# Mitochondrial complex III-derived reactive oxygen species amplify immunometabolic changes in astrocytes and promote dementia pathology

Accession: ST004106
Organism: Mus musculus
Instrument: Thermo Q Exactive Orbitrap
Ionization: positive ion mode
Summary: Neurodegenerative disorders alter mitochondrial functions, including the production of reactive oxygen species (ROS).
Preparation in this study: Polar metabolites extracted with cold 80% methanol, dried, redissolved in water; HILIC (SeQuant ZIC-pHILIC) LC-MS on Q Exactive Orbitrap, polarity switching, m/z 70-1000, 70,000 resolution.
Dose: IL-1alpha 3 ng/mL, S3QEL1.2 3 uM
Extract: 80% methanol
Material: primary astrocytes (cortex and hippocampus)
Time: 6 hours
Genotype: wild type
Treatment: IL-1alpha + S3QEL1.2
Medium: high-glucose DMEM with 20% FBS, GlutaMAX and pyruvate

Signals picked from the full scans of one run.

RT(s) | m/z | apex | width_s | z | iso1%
950 | 291.112 | 7.1e4 | 23 | - | -
950 | 415.151 | 5.1e4 | 20 | - | -
950 | 185.068 | 4.5e4 | 19 | - | -
950 | 337.169 | 4.4e4 | 18 | - | -
950 | 363.046 | 4.3e4 | 32 | - | -
950 | 359.163 | 3.4e4 | 18 | - | -
950 | 489.171 | 3.0e4 | 20 | - | -
951 | 387.030 | 1.5e5 | 34 | - | -
951 | 267.071 | 1.2e5 | 31 | - | -
951 | 130.081 | 9.4e4 | 13 | - | -
951 | 311.035 | 8.5e4 | 31 | - | -
951 | 118.082 | 5.0e4 | 19 | - | -
951 | 122.060 | 3.8e4 | 324 | - | -
953 | 229.103 | 2.3e5 | 27 | 1 | 13
953 | 267.058 | 1.5e5 | 34 | - | -
953 | 329.068 | 5.6e4 | 32 | - | -
953 | 409.012 | 5.1e4 | 31 | - | -
953 | 192.080 | 3.8e4 | 20 | - | -
953 | 486.982 | 3.7e4 | 38 | - | -
953 | 147.131 | 3.0e4 | 20 | - | -
954 | 258.110 | 1.0e5 | 5 | - | -
954 | 204.123 | 3.2e4 | 105 | - | -
954 | 102.066 | 2.9e4 | 14 | - | -
955 | 327.079 | 1.4e5 | 31 | - | -
955 | 463.012 | 9.6e4 | 33 | - | -
955 | 250.037 | 7.5e4 | 23 | - | -
955 | 387.017 | 6.6e4 | 40 | - | -
955 | 320.217 | 6.6e4 | 38 | - | -
955 | 278.909 | 3.6e4 | 37 | - | -
955 | 367.031 | 3.1e4 | 20 | - | -
957 | 425.014 | 8.2e4 | 37 | - | -
957 | 251.085 | 6.5e4 | 34 | - | -
957 | 127.086 | 5.4e4 | 305 | - | -
958 | 161.117 | 4.6e4 | 332 | - | -
958 | 504.982 | 3.3e4 | 18 | - | -
959 | 102.128 | 1.4e5 | 379 | - | -
959 | 483.004 | 5.6e4 | 20 | - | -
959 | 156.102 | 3.1e4 | 214 | - | -
960 | 175.109 | 2.4e5 | 31 | - | -
960 | 148.119 | 6.1e4 | 13 | - | -
960 | 484.993 | 5.7e4 | 20 | - | -
960 | 137.082 | 2.7e4 | 104 | - | -
962 | 289.041 | 5.9e4 | 37 | - | -
967 | 70.065 | 1.2e5 | 9 | - | -
967 | 118.082 | 4.8e4 | 28 | - | -
967 | 159.113 | 3.3e4 | 298 | - | -
968 | 414.883 | 3.3e4 | 10 | - | -
968 | 224.128 | 3.1e4 | 98 | - | -
968 | 175.140 | 2.8e4 | 9 | - | -
969 | 827.017 | 3.9e4 | 10 | - | -
969 | 180.904 | 3.0e4 | 15 | - | -
971 | 135.055 | 5.9e4 | 381 | - | -
971 | 175.091 | 3.9e4 | 6 | - | -
971 | 319.977 | 3.1e4 | 14 | - | -
971 | 147.055 | 2.9e4 | 212 | - | -
971 | 239.027 | 2.7e4 | 98 | - | -
972 | 114.102 | 5.7e4 | 25 | - | -
972 | 296.081 | 4.0e4 | 23 | - | -
972 | 164.071 | 2.7e4 | 43 | - | -
973 | 175.129 | 2.7e5 | 28 | - | -
973 | 175.106 | 1.8e5 | 18 | - | -
973 | 88.076 | 8.7e4 | 354 | - | -
973 | 514.988 | 4.3e4 | 22 | - | -
973 | 156.102 | 3.5e4 | 81 | - | -
973 | 207.081 | 3.1e4 | 64 | - | -
973 | 126.091 | 3.1e4 | 325 | - | -
974 | 70.065 | 1.7e5 | 8 | - | -
974 | 415.023 | 5.4e4 | 28 | - | -
974 | 178.126 | 4.3e4 | 20 | - | -
976 | 219.082 | 2.6e5 | 24 | - | -
976 | 175.136 | 8.1e4 | 13 | - | -
976 | 373.054 | 6.9e4 | 23 | - | -
976 | 491.018 | 5.6e4 | 25 | - | -
976 | 298.135 | 4.8e4 | 20 | - | -
976 | 175.148 | 4.0e4 | 25 | - | -
976 | 509.022 | 2.8e4 | 13 | - | -
977 | 213.074 | 8.5e4 | 22 | - | -
977 | 317.047 | 7.6e4 | 24 | - | -
977 | 112.087 | 6.6e4 | 50 | - | -
977 | 336.091 | 6.4e4 | 27 | - | -
977 | 295.065 | 6.1e4 | 27 | - | -
977 | 155.081 | 5.0e4 | 144 | - | -
977 | 179.089 | 4.9e4 | 20 | - | -
977 | 180.074 | 4.7e4 | 20 | - | -
977 | 116.143 | 4.6e4 | 355 | - | -
977 | 73.063 | 3.4e4 | 28 | - | -
977 | 763.400 | 3.3e4 | 13 | - | -
977 | 319.119 | 3.0e4 | 22 | - | -
977 | 371.200 | 2.9e4 | 11 | - | -
978 | 70.065 | 1.6e5 | 14 | - | -
978 | 371.212 | 1.6e5 | 16 | 1 | 14
978 | 386.206 | 1.5e5 | 23 | - | -
978 | 393.041 | 1.1e5 | 25 | - | -
978 | 257.109 | 9.5e4 | 24 | 1 | 26
978 | 415.036 | 8.4e4 | 24 | - | -
978 | 469.190 | 6.3e4 | 16 | - | -
978 | 213.142 | 6.1e4 | 361 | - | -
978 | 215.157 | 5.3e4 | 341 | - | -
978 | 167.081 | 5.1e4 | 353 | - | -
978 | 491.171 | 5.0e4 | 15 | - | -
978 | 142.035 | 3.8e4 | 152 | - | -
978 | 453.021 | 3.5e4 | 23 | - | -
978 | 393.193 | 3.2e4 | 10 | - | -
978 | 87.078 | 3.2e4 | 20 | - | -
978 | 395.037 | 2.7e4 | 10 | - | -
979 | 372.318 | 3.0e5 | 418 | - | -
979 | 317.059 | 2.7e5 | 23 | - | -
979 | 349.230 | 2.7e5 | 16 | 1 | 16
979 | 355.085 | 1.3e5 | 24 | - | -
979 | 146.165 | 9.7e4 | 24 | - | -
979 | 157.108 | 9.5e4 | 27 | - | -
979 | 992.119 | 7.6e4 | 10 | - | -
979 | 253.096 | 7.4e4 | 23 | - | -
979 | 181.162 | 6.4e4 | 360 | - | -
979 | 187.037 | 4.3e4 | 126 | - | -
979 | 157.097 | 4.1e4 | 35 | - | -
979 | 138.091 | 4.0e4 | 87 | - | -
979 | 185.050 | 3.7e4 | 101 | - | -
979 | 164.143 | 3.6e4 | 237 | - | -
979 | 333.033 | 3.1e4 | 16 | - | -
979 | 168.077 | 3.0e4 | 131 | - | -
981 | 279.091 | 9.1e4 | 27 | - | -
981 | 511.011 | 4.9e4 | 31 | - | -
981 | 339.041 | 4.5e4 | 27 | - | -
981 | 104.082 | 3.5e4 | 51 | - | -
981 | 131.129 | 3.0e4 | 22 | - | -
981 | 140.070 | 2.8e4 | 99 | - | -
982 | 177.126 | 7.4e4 | 18 | - | -
982 | 901.836 | 6.3e4 | 8 | - | -
982 | 513.000 | 5.3e4 | 24 | - | -
982 | 437.018 | 5.1e4 | 27 | - | -
982 | 159.095 | 5.1e4 | 25 | - | -
982 | 120.102 | 4.4e4 | 236 | - | -
982 | 534.981 | 3.5e4 | 24 | - | -
982 | 391.052 | 2.9e4 | 23 | - | -
982 | 536.164 | 2.8e4 | 40 | - | -
982 | 399.050 | 2.8e4 | 20 | - | -
983 | 204.045 | 7.3e4 | 143 | - | -
983 | 826.848 | 5.3e4 | 5 | - | -
983 | 210.100 | 4.7e4 | 94 | - | -
985 | 175.133 | 1.2e5 | 11 | - | -
985 | 175.137 | 7.5e4 | 15 | - | -
985 | 175.179 | 5.1e4 | 27 | - | -
985 | 357.074 | 4.4e4 | 27 | - | -
985 | 168.123 | 3.7e4 | 173 | - | -
985 | 826.933 | 2.9e4 | 8 | - | -
985 | 102.066 | 2.8e4 | 82 | - | -
986 | 902.018 | 3.8e4 | 34 | - | -
986 | 117.074 | 3.6e4 | 38 | - | -
986 | 165.066 | 3.5e4 | 108 | - | -
986 | 175.059 | 3.0e4 | 10 | - | -
987 | 171.095 | 4.3e4 | 103 | - | -
987 | 160.097 | 4.0e4 | 241 | - | -
988 | 176.139 | 4.6e4 | 89 | - | -
991 | 118.082 | 5.2e4 | 33 | - | -
991 | 109.076 | 3.5e4 | 73 | - | -
991 | 163.125 | 2.8e4 | 56 | - | -
991 | 319.978 | 2.8e4 | 72 | - | -
994 | 118.091 | 4.7e4 | 9 | - | -
994 | 236.998 | 3.3e4 | 67 | - | -
994 | 992.119 | 2.9e4 | 10 | - | -
994 | 382.865 | 2.9e4 | 67 | - | -
995 | 136.112 | 3.5e4 | 346 | - | -
996 | 190.138 | 9.3e4 | 26 | - | -
997 | 357.933 | 4.6e4 | 71 | - | -
997 | 380.857 | 4.1e4 | 67 | - | -
997 | 202.056 | 3.3e4 | 72 | - | -
999 | 183.974 | 1.7e5 | 96 | - | -
999 | 337.933 | 5.4e4 | 76 | - | -
1001 | 163.140 | 3.0e4 | 71 | - | -
1003 | 901.834 | 4.7e4 | 10 | - | -
1005 | 244.033 | 3.2e4 | 98 | - | -
1007 | 414.884 | 3.1e4 | 79 | - | -
1009 | 286.055 | 3.6e4 | 14 | - | -
1009 | 194.044 | 3.2e4 | 16 | - | -
1010 | 304.066 | 1.3e5 | 13 | - | -
1010 | 360.032 | 9.8e4 | 13 | - | -
1010 | 464.017 | 8.8e4 | 14 | - | -
1010 | 464.003 | 3.9e4 | 13 | - | -
1010 | 561.980 | 2.9e4 | 12 | - | -
1010 | 388.022 | 2.8e4 | 16 | - | -
1012 | 366.040 | 1.3e5 | 16 | 1 | 15
1012 | 261.120 | 4.5e4 | 61 | - | -
1012 | 276.071 | 3.8e4 | 13 | - | -
1012 | 665.127 | 3.4e4 | 9 | - | -
1012 | 442.022 | 3.1e4 | 16 | - | -
1012 | 385.072 | 3.0e4 | 13 | - | -
1024 | 300.891 | 8.9e4 | 71 | - | -
1025 | 300.983 | 8.0e4 | 96 | - | -
1025 | 412.894 | 6.2e4 | 91 | - | -
1025 | 313.933 | 5.7e4 | 68 | - | -
1025 | 460.836 | 3.6e4 | 68 | - | -
1025 | 427.932 | 3.3e4 | 62 | - | -
1026 | 379.915 | 4.5e4 | 71 | - | -
1026 | 322.965 | 4.3e4 | 68 | - | -
1026 | 326.887 | 2.9e4 | 63 | - | -
1028 | 246.921 | 2.8e4 | 61 | - | -
1029 | 393.297 | 3.1e4 | 68 | - | -
1029 | 353.926 | 2.9e4 | 72 | - | -
1030 | 243.983 | 1.3e5 | 67 | - | -
1030 | 434.876 | 2.7e4 | 66 | - | -
1032 | 240.924 | 8.8e4 | 70 | - | -
1033 | 118.082 | 4.7e4 | 77 | - | -
1034 | 234.077 | 1.6e5 | 175 | - | -
1037 | 198.001 | 6.0e4 | 105 | - | -
1037 | 163.127 | 3.0e4 | 16 | - | -
1038 | 88.112 | 1.8e5 | 415 | - | -
1038 | 458.847 | 5.0e4 | 68 | - | -
1040 | 262.906 | 1.8e5 | 72 | - | -
1040 | 275.978 | 9.9e4 | 67 | - | -
1040 | 322.916 | 3.0e4 | 63 | - | -
1041 | 227.060 | 3.7e5 | 187 | 1 | 11
1041 | 162.034 | 8.5e4 | 123 | - | -
1041 | 394.883 | 3.7e4 | 72 | - | -
1042 | 222.001 | 8.8e4 | 103 | - | -
1042 | 355.944 | 5.3e4 | 77 | - | -
1042 | 329.005 | 4.2e4 | 105 | - | -
1042 | 265.965 | 3.1e4 | 68 | - | -
1044 | 331.944 | 7.7e4 | 84 | - | -
1044 | 346.981 | 5.7e4 | 62 | - | -
1044 | 180.904 | 4.2e4 | 71 | - | -
1044 | 902.110 | 2.7e4 | 9 | - | -
1045 | 247.093 | 6.3e4 | 48 | - | -
1045 | 902.018 | 2.8e4 | 16 | - | -
1046 | 377.926 | 5.6e4 | 87 | - | -
1046 | 264.011 | 5.3e4 | 110 | - | -
1048 | 100.076 | 1.9e5 | 417 | - | -
1049 | 298.944 | 8.9e4 | 63 | - | -
1049 | 454.869 | 8.1e4 | 68 | 1 | 17
1049 | 306.941 | 3.5e4 | 54 | - | -
1049 | 242.907 | 3.4e4 | 62 | - | -
1049 | 341.959 | 3.0e4 | 80 | - | -
1050 | 220.925 | 1.1e5 | 66 | - | -
1050 | 206.027 | 1.0e5 | 67 | - | -
1050 | 240.011 | 7.8e4 | 80 | - | -
1050 | 293.988 | 6.3e4 | 72 | - | -
1050 | 284.959 | 6.3e4 | 63 | - | -
1050 | 351.937 | 6.2e4 | 67 | - | -
1050 | 340.884 | 4.7e4 | 68 | - | -
1050 | 339.970 | 4.0e4 | 65 | - | -
1052 | 203.060 | 1.3e5 | 147 | - | -
1052 | 456.857 | 6.8e4 | 68 | - | -
1052 | 104.992 | 5.6e4 | 70 | - | -
1052 | 311.944 | 3.7e4 | 70 | - | -
1052 | 370.981 | 2.8e4 | 67 | - | -
1442 | 123.079 | 3.2e4 | 14 | - | -
1442 | 124.087 | 3.0e4 | 10 | - | -
